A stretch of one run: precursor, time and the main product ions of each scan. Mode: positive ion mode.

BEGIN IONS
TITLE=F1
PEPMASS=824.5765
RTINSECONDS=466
824.5752 999
79.0256 424
773.4462 388
133.0948 369
791.5020 369
293.1833 339
821.6380 339
822.0427 327
439.0146 321
163.1056 315
820.4361 315
480.2821 309
559.0322 297
281.1873 291
END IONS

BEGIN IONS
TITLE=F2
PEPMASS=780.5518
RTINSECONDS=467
780.5521 999
776.6183 284
125.1021 235
219.1336 206
343.3191 200
395.2453 188
675.7666 182
777.5210 182
302.9751 165
538.0582 162
192.1817 159
457.3377 156
628.1173 156
254.1460 154
END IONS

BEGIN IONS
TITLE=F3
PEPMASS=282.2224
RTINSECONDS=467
282.2216 999
134.0958 128
210.1280 114
251.1442 101
168.0322 82
87.0445 74
229.1088 61
211.1445 58
213.1453 56
263.8974 51
256.1592 44
END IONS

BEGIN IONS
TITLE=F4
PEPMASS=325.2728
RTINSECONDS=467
183.1355 999
228.8922 563
184.0731 554
142.1278 545
141.1294 536
263.8134 536
91.0531 518
156.1116 518
204.0698 518
279.2312 500
307.2461 472
209.1561 463
256.0829 454
282.2318 436
END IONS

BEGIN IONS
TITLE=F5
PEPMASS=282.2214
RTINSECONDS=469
282.2226 999
157.0344 408
211.1357 314
219.0128 314
140.0663 283
82.9432 276
234.9742 214
END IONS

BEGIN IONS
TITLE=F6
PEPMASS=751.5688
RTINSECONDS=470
173.1530 999
117.0898 428
749.4804 342
214.1505 320
115.1127 294
125.1265 290
187.0762 290
269.7127 290
298.7370 290
453.2693 272
133.0878 268
743.5375 264
184.8938 260
371.2437 260
END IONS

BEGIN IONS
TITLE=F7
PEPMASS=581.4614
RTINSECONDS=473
133.0849 999
239.1573 547
301.2059 520
136.0860 486
155.1840 459
166.8180 459
579.4186 445
283.1676 438
168.0166 424
327.2024 424
229.2111 417
547.4688 410
151.0734 404
371.2317 404
END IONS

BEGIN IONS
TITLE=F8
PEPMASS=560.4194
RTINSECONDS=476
560.4188 999
155.0999 329
459.2870 299
189.9587 286
395.2968 282
106.0895 278
118.0946 278
177.1142 265
237.2134 265
324.1747 265
542.4293 265
133.0902 252
111.0816 243
125.0310 243
END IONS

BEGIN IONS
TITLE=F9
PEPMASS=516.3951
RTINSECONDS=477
516.3937 999
109.1005 361
243.1301 351
129.0597 336
175.1067 336
173.1367 326
482.3629 326
194.0909 321
398.2668 296
479.2723 296
419.8112 291
434.1966 286
503.3649 286
157.1192 281
END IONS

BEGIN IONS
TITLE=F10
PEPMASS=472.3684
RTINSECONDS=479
472.3658 999
219.2163 389
169.0363 373
469.3373 357
286.1128 347
271.2598 342
187.1446 331
453.3729 315
470.3969 294
434.3005 289
215.1850 284
300.2584 268
233.2227 263
97.0639 258
END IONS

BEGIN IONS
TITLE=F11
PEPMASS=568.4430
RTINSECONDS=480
568.4417 999
133.0835 586
551.4638 586
265.2556 522
283.2604 408
174.0116 403
140.0736 378
559.8937 378
177.1144 368
109.1002 353
135.1209 348
125.0969 343
265.3141 338
301.3134 328
END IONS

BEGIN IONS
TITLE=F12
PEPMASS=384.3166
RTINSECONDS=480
384.3220 999
187.0114 519
327.0628 433
191.0015 380
381.2042 380
341.1772 360
362.2032 353
365.3125 340
379.0337 340
351.3704 333
245.1539 320
125.0601 313
236.1830 300
337.1447 300
END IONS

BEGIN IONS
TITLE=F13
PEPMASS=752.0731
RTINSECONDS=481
752.0701 999
115.1114 568
173.1568 516
117.0921 483
174.1610 483
301.7304 417
545.4249 374
272.2494 350
554.4597 336
743.0482 331
540.4062 327
269.7210 312
321.1647 289
227.1604 284
END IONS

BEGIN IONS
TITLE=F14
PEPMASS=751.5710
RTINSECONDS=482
751.5657 999
749.5281 802
231.1950 605
173.1523 479
115.1096 439
177.1078 384
175.1435 368
682.8134 368
460.3528 348
233.1759 343
327.7552 343
266.1370 333
292.2482 333
743.5554 333
END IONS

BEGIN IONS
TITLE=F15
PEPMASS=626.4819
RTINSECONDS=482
626.4842 999
87.0446 263
273.2210 263
254.1461 245
426.3084 241
299.1843 237
313.1423 233
447.1118 224
515.2897 224
131.0684 220
296.1729 215
386.2234 215
309.2357 211
399.2473 211
END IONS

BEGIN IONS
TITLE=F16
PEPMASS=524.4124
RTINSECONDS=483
283.1826 999
507.4375 820
381.3242 794
524.4097 743
213.2194 581
521.3314 572
410.7610 521
211.0974 512
321.2357 512
235.2092 495
103.0707 487
107.0839 487
199.2006 487
221.1394 478
END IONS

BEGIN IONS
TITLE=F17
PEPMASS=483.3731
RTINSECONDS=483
483.3751 999
481.3628 469
125.0857 220
464.4010 186
175.0935 168
186.0772 158
226.9296 152
239.1455 149
222.1901 145
134.0898 140
189.1160 133
436.3765 133
227.1230 131
337.1115 129
END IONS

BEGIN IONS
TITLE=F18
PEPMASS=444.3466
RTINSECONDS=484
444.3449 999
231.1415 211
122.0965 151
372.3137 136
425.3854 136
253.1931 132
85.0640 121
166.1253 121
442.3520 119
132.0671 117
425.3157 115
117.0901 111
211.1447 111
196.1318 109
END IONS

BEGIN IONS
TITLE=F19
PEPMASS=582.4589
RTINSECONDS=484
582.4572 999
87.0451 196
327.0589 172
109.1063 166
312.2518 160
382.3124 137
500.4034 137
117.0923 135
480.2216 135
580.4266 135
261.1469 128
280.2683 128
531.4388 128
133.0834 124
END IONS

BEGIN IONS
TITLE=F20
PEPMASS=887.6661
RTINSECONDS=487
231.1942 999
173.1540 922
115.1096 767
174.1595 668
696.6219 392
887.6569 370
301.8929 364
105.0335 353
249.2037 331
189.1512 326
223.0412 326
289.2338 326
102.8608 320
247.1841 320
END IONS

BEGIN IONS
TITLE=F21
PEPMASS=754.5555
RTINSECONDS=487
754.5540 999
115.1116 848
215.1336 658
752.5809 622
232.2034 598
751.5648 547
743.0449 512
117.0941 492
327.7614 492
752.0751 492
173.1508 477
243.1735 377
269.7197 361
521.4221 341
END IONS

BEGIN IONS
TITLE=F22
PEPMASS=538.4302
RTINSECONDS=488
538.4374 999
536.3999 835
87.0446 737
328.3114 491
530.8846 475
321.1290 467
427.9849 450
296.8645 442
403.2734 401
423.3216 385
184.8806 377
406.2971 377
536.3438 377
85.1081 360
END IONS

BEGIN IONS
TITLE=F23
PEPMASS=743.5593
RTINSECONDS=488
115.1119 999
269.7198 739
173.1535 732
302.8923 490
223.1632 484
175.1338 453
232.1815 422
298.7464 422
298.2808 403
582.4359 403
101.1004 397
469.3150 397
231.1926 391
108.0892 385
END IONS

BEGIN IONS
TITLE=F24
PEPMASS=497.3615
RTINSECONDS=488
497.3627 999
381.2810 751
439.3360 583
87.0418 559
343.8427 536
80.9512 527
480.4396 527
125.0600 519
195.1226 519
133.1041 512
203.1056 512
476.3568 496
177.1117 488
337.2358 471
END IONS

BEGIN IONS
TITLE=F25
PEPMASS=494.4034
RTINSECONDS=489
494.4042 999
87.0449 426
477.3837 272
491.3368 205
329.3063 196
143.1046 184
144.1163 179
461.9411 156
471.1385 156
303.7925 149
161.0786 137
162.1400 137
477.3509 135
242.2089 126
END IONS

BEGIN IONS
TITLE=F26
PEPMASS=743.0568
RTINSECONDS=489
117.0880 999
289.2361 965
115.1125 785
86.9853 649
301.7149 606
475.2640 555
554.4174 555
270.2228 546
359.2694 546
216.9323 538
272.2008 529
249.2044 521
174.1573 512
261.1952 512
END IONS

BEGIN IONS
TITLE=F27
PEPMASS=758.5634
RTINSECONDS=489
758.5742 999
754.5822 542
755.0571 376
756.5341 371
127.1517 320
736.5735 303
128.0770 282
156.9873 282
184.8969 252
667.5292 252
102.1023 248
143.1084 248
355.2676 243
447.3306 243
END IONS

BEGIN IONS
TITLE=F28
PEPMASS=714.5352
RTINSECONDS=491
714.5335 999
233.0768 500
491.3152 484
634.2606 340
353.2506 335
184.8940 330
83.0990 319
91.0740 313
427.0556 313
97.0991 308
491.0111 303
225.1512 282
596.4075 276
481.3330 271
END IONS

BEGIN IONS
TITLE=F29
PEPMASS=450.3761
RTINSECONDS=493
87.0462 999
450.3752 743
237.1296 359
433.2895 312
88.0470 277
83.0845 271
323.1516 271
347.3161 266
433.3558 236
366.8597 230
184.8939 225
375.3344 220
435.3654 215
295.2394 205
END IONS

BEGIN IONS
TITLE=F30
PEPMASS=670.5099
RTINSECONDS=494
140.0640 999
282.8334 691
668.4845 645
472.9825 626
89.0610 607
301.1440 588
115.0853 560
551.4487 560
346.7941 551
386.3014 551
315.2036 532
189.1623 523
226.9595 514
315.1083 504
END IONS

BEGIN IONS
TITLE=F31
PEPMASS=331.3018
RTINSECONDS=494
331.3038 999
284.8429 313
165.1253 306
121.0663 294
309.8967 294
313.2918 282
79.0239 276
149.0585 270
230.8605 264
265.9165 233
END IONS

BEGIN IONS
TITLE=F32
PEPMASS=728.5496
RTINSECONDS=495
728.5518 999
725.5567 480
177.1144 429
485.3936 410
415.0309 384
127.1428 365
725.4904 352
117.0902 346
216.9248 346
226.1637 346
133.0949 340
95.0823 327
454.3332 314
311.0073 307
END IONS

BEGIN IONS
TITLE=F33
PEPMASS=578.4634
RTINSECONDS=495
578.4643 999
215.1259 723
95.0512 641
188.0976 577
261.1405 487
153.1159 471
186.1234 471
557.3796 471
328.2393 463
575.4414 463
185.1213 455
561.4279 455
161.0962 439
301.1476 439
END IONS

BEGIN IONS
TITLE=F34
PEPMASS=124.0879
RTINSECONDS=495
124.0870 999
124.0403 539
123.0915 323
END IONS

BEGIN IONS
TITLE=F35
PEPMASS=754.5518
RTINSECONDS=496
115.1120 999
751.5670 965
117.0910 828
754.5444 770
173.1539 712
752.5716 564
328.2632 438
214.1595 397
356.7978 387
243.1767 370
752.0732 301
231.1968 291
299.2393 253
145.1241 250
END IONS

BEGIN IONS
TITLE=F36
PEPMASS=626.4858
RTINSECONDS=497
626.4772 999
624.5056 262
127.1472 240
131.1048 236
624.4360 228
293.1528 217
371.2365 217
100.0815 213
496.3602 213
268.1580 210
184.8967 206
283.1711 206
344.7979 191
396.3014 180
END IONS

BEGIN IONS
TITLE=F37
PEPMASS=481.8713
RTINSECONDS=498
115.1130 999
117.0910 816
233.1725 758
173.1525 729
175.1312 685
174.1448 569
347.2866 532
348.2728 525
387.2906 525
145.1297 517
177.1433 503
435.3706 496
365.2777 488
469.4956 474
END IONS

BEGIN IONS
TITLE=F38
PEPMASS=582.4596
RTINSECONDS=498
582.4604 999
265.1811 490
243.1346 431
401.1442 389
169.1395 359
157.0943 335
441.3380 335
579.3995 335
109.1021 329
327.2103 323
580.4222 323
568.5011 311
302.0658 305
537.6987 305
END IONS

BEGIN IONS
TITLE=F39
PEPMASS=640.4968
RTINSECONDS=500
640.5037 999
87.0437 556
117.0915 390
637.4365 356
141.1627 341
489.7481 288
307.1803 263
620.4044 253
309.2009 249
435.3741 249
239.2325 244
215.0887 239
419.2129 239
421.3443 239
END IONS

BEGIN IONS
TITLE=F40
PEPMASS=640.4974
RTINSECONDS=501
589.4229 999
396.3887 942
89.0648 913
177.0562 913
638.9055 828
133.0883 814
241.0964 814
195.1337 785
119.0927 771
159.1366 771
335.2673 757
295.1851 742
155.1767 714
281.1877 714
END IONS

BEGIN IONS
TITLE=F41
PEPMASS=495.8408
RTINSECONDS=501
495.8415 999
449.3773 944
173.1512 618
239.1470 582
493.3543 472
89.0611 444
115.1123 429
81.0317 382
492.8739 299
243.1751 283
447.2944 283
257.8453 267
367.8623 267
235.1910 264
END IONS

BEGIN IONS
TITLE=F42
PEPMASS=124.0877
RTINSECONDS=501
124.0868 999
100.0358 396
END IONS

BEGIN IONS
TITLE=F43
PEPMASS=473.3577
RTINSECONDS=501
117.0902 999
454.3543 546
115.0726 512
233.2014 512
90.9792 504
231.1718 462
471.3298 445
405.3320 437
131.0844 428
172.1145 428
189.8767 428
285.8236 420
124.1192 411
184.8860 411
END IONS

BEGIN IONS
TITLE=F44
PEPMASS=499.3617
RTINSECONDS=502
499.3600 999
465.3582 716
137.0455 283
163.1464 274
359.2466 274
115.0789 270
121.1057 270
252.7915 253
251.0593 249
481.3593 240
460.3273 236
210.1204 223
215.1236 223
263.0909 223
END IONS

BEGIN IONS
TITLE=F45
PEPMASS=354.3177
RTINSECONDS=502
331.3001 999
213.1861 820
185.0320 694
313.2971 547
349.3125 536
332.3036 473
284.2896 399
354.3183 389
213.1338 337
321.0968 326
287.1863 231
END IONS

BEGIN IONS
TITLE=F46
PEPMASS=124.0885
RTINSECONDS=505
124.0855 999
94.9447 309
80.8779 281
END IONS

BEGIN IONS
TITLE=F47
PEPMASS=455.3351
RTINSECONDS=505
455.3365 999
97.1050 317
439.3752 298
452.4797 288
95.0842 283
338.8587 279
227.1874 269
259.1750 269
252.8802 259
136.0838 250
141.0871 250
282.8436 250
453.3499 221
240.1467 216
END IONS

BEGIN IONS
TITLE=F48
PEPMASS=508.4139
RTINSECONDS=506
97.0378 999
87.0450 866
226.9775 771
272.1902 638
219.1219 628
234.1859 618
233.1740 590
137.1014 561
178.1688 561
469.2244 552
270.0626 543
383.3416 533
303.8617 523
151.0931 514
END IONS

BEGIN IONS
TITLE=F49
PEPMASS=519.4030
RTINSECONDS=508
173.1542 999
510.8956 738
175.1317 502
231.1945 497
115.1119 462
185.1417 462
405.3457 391
134.1219 367
121.0990 346
214.1530 321
272.1937 321
290.8292 316
227.2050 306
486.1159 306
END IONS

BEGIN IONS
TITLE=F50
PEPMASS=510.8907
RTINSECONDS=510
173.1546 999
115.1115 951
117.0911 823
214.1533 557
233.1786 514
175.1363 338
232.1975 312
489.8028 304
231.1967 301
249.2058 293
429.2906 290
81.0306 266
145.1225 250
424.3281 232
END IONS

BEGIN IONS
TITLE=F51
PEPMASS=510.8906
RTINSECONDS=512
173.1523 999
115.1118 585
117.0919 544
233.1753 491
203.1704 260
231.1920 182
429.2800 157
191.1634 141
293.2413 139
112.9773 137
371.2342 135
231.1970 134
232.1853 134
233.0889 132
END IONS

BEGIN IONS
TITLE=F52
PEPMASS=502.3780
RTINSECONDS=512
115.1130 999
173.1510 947
117.0912 829
500.4031 592
229.1484 548
252.8768 474
233.1739 451
97.0990 444
175.1277 429
487.8358 400
174.1661 392
108.0829 385
115.0789 377
173.1104 377
END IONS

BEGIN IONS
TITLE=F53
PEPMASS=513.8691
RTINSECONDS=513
173.1511 999
117.0924 442
115.1115 386
175.1284 336
231.1942 296
174.1609 280
244.8425 237
270.7163 227
155.0231 224
187.1336 205
243.1682 202
308.8967 196
247.0842 193
331.2027 184
END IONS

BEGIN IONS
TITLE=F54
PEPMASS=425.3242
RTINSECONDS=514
425.3242 999
123.1157 386
271.2530 303
409.3520 273
145.0914 243
229.2052 223
423.3062 216
321.1751 183
389.9594 183
297.9271 180
408.2989 180
365.1409 176
95.0880 170
184.8895 170
END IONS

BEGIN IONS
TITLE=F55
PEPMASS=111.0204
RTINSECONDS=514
111.0221 999
100.0168 957
106.0200 888
109.0191 847
97.0110 777
98.0101 777
82.0225 555
END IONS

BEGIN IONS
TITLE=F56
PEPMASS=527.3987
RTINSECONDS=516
524.8594 999
524.3623 946
525.3546 819
229.1424 682
524.4102 602
493.3923 497
177.1137 455
339.2919 444
447.8104 402
265.2495 396
494.3897 396
355.7888 386
230.1454 375
133.0851 370
END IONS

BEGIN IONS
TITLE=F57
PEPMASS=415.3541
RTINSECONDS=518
415.3526 999
301.1380 775
413.2686 663
158.0651 455
187.1526 447
171.1128 380
141.0917 373
396.4251 373
253.1931 358
225.2139 350
366.1941 350
189.0065 343
318.7501 336
217.1636 328
END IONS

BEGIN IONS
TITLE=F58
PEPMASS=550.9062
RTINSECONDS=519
173.1511 999
115.1108 575
549.3954 487
270.2273 394
413.2576 376
117.0891 354
243.1801 350
81.0315 347
347.3165 321
539.9163 269
301.2097 265
407.3051 265
542.3854 251
101.0933 247
END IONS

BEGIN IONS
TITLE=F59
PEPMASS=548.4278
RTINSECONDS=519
115.1116 999
173.1547 927
272.1960 795
117.0902 693
214.1559 531
243.1751 519
101.0964 451
231.1938 434
367.2776 421
299.2532 417
301.2190 412
429.2887 374
359.2769 340
187.0548 327
END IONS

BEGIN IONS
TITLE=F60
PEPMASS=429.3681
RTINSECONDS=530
226.9492 999
298.8267 652
184.9156 512
185.1319 503
187.0764 503
360.8269 479
109.1021 470
203.1819 437
313.2512 437
147.1194 429
299.1945 429
311.2892 421
427.2650 421
427.2938 421
END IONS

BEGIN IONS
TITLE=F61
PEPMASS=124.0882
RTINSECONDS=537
124.0870 999
123.0917 139
123.9697 79
124.0320 51
END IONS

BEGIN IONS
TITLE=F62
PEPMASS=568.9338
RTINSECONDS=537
115.1114 999
173.1549 729
117.0907 676
233.1747 535
175.1331 420
101.0989 331
231.1945 331
234.1768 285
249.2024 258
269.7191 223
243.1733 214
159.1364 194
185.1340 194
81.0323 189
END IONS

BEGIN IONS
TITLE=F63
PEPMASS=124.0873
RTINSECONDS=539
124.0872 999
85.8967 70
END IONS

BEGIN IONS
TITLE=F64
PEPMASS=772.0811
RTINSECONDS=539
233.1759 999
115.1125 932
173.1541 882
117.0916 848
214.1539 820
185.1335 703
231.1961 692
299.2396 653
269.7172 631
243.1754 580
108.0872 463
298.7372 447
101.1010 430
293.2689 413
END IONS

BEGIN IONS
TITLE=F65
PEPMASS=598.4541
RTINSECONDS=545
115.1124 999
173.1529 743
231.1951 740
117.0916 673
233.1760 515
327.7580 384
243.1708 369
185.1321 338
214.1479 335
101.0979 323
175.1315 292
405.3209 256
269.7201 228
598.4554 228
END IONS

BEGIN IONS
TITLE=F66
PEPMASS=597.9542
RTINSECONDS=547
173.1541 999
115.1123 968
117.0906 639
214.1550 336
233.1721 283
175.1324 254
231.1941 224
116.1137 218
249.2026 202
269.7405 190
185.1339 162
174.1571 155
232.1979 144
243.1749 138
END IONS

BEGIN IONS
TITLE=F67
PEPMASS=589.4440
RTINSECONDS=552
115.1143 999
175.1390 926
116.0770 669
181.9487 632
586.5062 605
218.9130 596
243.1905 596
240.9018 586
117.0931 559
342.7780 532
587.4276 532
407.3113 513
553.4907 513
587.5515 504
END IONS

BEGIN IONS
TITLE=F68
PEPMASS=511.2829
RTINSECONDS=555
142.9382 999
425.7306 205
90.9756 185
475.3730 167
133.9910 164
150.9321 161
175.9550 158
190.8973 158
252.8692 158
147.1173 141
239.2482 141
160.9501 138
168.9331 138
311.2671 138
END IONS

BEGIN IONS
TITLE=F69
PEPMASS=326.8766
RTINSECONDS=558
158.9631 999
90.9770 599
302.9100 471
184.8890 440
262.8914 392
176.9744 376
279.9161 376
210.8822 368
325.2034 360
281.9085 352
198.8840 344
171.8576 328
180.8726 328
253.9057 328
END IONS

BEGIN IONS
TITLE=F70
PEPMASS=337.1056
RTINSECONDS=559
337.1077 999
89.0593 383
293.0886 383
151.0116 365
268.8457 329
200.0407 305
267.1599 293
242.9243 287
303.2975 287
188.9111 275
181.0704 263
219.0575 257
151.0957 251
208.9035 251
END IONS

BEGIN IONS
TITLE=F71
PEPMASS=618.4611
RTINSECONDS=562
479.3610 999
117.0912 699
615.4579 619
233.1757 613
335.2202 472
107.9735 441
191.1692 423
117.0537 392
281.2245 392
521.3867 392
469.3066 386
208.1312 380
331.7062 380
386.7865 380
END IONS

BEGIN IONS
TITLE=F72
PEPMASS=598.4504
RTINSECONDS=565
362.9223 999
173.1550 985
598.4468 943
596.7526 900
235.1635 886
591.7369 886
95.0900 844
244.8955 844
343.2163 844
313.2339 816
545.4713 802
363.9190 788
151.1078 774
226.9497 774
END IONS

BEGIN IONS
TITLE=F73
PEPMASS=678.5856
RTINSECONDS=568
678.5851 999
227.1988 851
255.2321 788
228.2041 587
663.4225 461
270.2030 412
186.1314 376
157.0993 350
133.0834 331
452.9738 331
241.2166 327
583.8854 318
286.8595 314
402.9340 314
END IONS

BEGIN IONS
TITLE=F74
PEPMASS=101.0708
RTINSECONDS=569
101.0700 999
101.5526 159
101.2643 89
END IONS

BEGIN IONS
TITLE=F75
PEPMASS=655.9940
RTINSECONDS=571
117.0918 999
115.1122 625
173.1528 564
231.1936 484
159.1384 377
214.1585 349
175.1294 273
170.9177 267
233.1734 248
284.8696 236
116.1198 227
269.7175 221
590.4869 211
301.2129 202
END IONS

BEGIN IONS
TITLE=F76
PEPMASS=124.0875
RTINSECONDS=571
124.0871 999
83.9602 140
END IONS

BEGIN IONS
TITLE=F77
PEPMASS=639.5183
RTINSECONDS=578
639.5133 999
546.1491 380
376.2288 370
175.1330 305
284.7758 300
352.8099 300
244.8457 290
573.3919 290
214.1508 280
519.3998 280
635.5230 275
636.5288 275
228.1981 265
269.2464 255
END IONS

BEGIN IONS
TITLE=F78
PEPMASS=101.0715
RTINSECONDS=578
101.0696 999
101.1383 69
END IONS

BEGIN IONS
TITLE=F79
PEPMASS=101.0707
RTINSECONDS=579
101.0718 999
100.5115 440
END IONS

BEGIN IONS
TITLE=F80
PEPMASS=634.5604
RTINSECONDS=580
227.2004 999
634.5628 561
632.4194 482
255.2307 458
450.8902 369
119.0905 364
228.1950 320
118.0968 315
186.0582 315
621.5530 300
152.0059 295
198.8920 295
283.2721 290
630.9405 290
END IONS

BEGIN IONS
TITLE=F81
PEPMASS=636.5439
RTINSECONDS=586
213.1864 999
636.5472 903
519.3951 817
171.1432 807
609.9374 711
227.9673 653
269.8181 634
296.8718 577
199.1729 538
216.9241 528
243.1754 528
339.9688 519
208.9094 509
408.7658 509
END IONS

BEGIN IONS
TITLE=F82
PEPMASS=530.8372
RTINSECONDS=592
226.9510 999
414.7891 361
161.0911 321
324.7943 301
158.9627 291
216.9058 291
380.3620 286
282.8300 276
188.1029 261
483.7173 261
193.1890 256
246.8905 251
268.8518 246
226.9116 236
END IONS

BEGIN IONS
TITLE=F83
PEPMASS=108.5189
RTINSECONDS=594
98.0101 999
108.5174 392
END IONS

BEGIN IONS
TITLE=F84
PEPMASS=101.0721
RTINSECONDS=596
101.0707 999
92.0902 396
97.0288 375
END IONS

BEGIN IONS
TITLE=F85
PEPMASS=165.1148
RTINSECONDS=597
165.1111 999
124.0873 699
149.0867 699
107.0608 518
148.0884 500
125.0848 463
161.9986 400
146.0320 381
END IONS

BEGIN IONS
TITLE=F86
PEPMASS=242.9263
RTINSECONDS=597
222.9826 999
202.9945 508
87.9709 500
158.9791 491
199.0750 475
156.9976 434
197.8791 426
233.9463 410
162.0670 393
195.9848 328
210.9171 262
203.0693 254
169.1944 246
157.9980 229
END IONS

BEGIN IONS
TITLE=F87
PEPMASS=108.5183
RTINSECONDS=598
98.0142 999
89.9620 223
106.0180 192
107.0175 147
99.0066 116
79.0187 108
97.0071 104
100.0160 97
86.0110 73
88.9917 71
96.0092 49
76.9333 32
END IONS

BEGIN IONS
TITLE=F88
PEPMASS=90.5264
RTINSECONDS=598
88.0244 999
79.0207 781
87.0057 317
88.0041 257
89.0142 134
88.9223 109
END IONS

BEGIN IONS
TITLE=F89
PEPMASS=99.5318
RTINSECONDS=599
88.0237 999
97.0279 680
96.0111 592
87.0046 378
97.0102 358
91.0285 313
79.0175 268
98.0089 232
89.0035 186
88.0038 185
98.0310 136
97.8547 114
79.0012 113
89.0184 99
END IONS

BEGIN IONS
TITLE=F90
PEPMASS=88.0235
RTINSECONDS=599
86.0055 999
88.0213 741
77.9987 714
79.0159 580
79.0698 526
86.0532 98
END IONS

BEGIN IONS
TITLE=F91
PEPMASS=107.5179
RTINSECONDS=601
90.9482 999
87.0037 894
96.0101 572
98.0121 572
76.9995 524
98.1046 524
88.9503 451
86.0089 435
88.9316 419
89.9393 403
89.9581 395
99.9503 379
98.0849 113
END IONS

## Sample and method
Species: Homo sapiens
MS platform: maXis
Material: skin swab, Arm
Method: C18 positive ESI, maXis Q-TOF
Clinical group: healthy
Time: week 6.5
Treatment: common beauty products applied
Data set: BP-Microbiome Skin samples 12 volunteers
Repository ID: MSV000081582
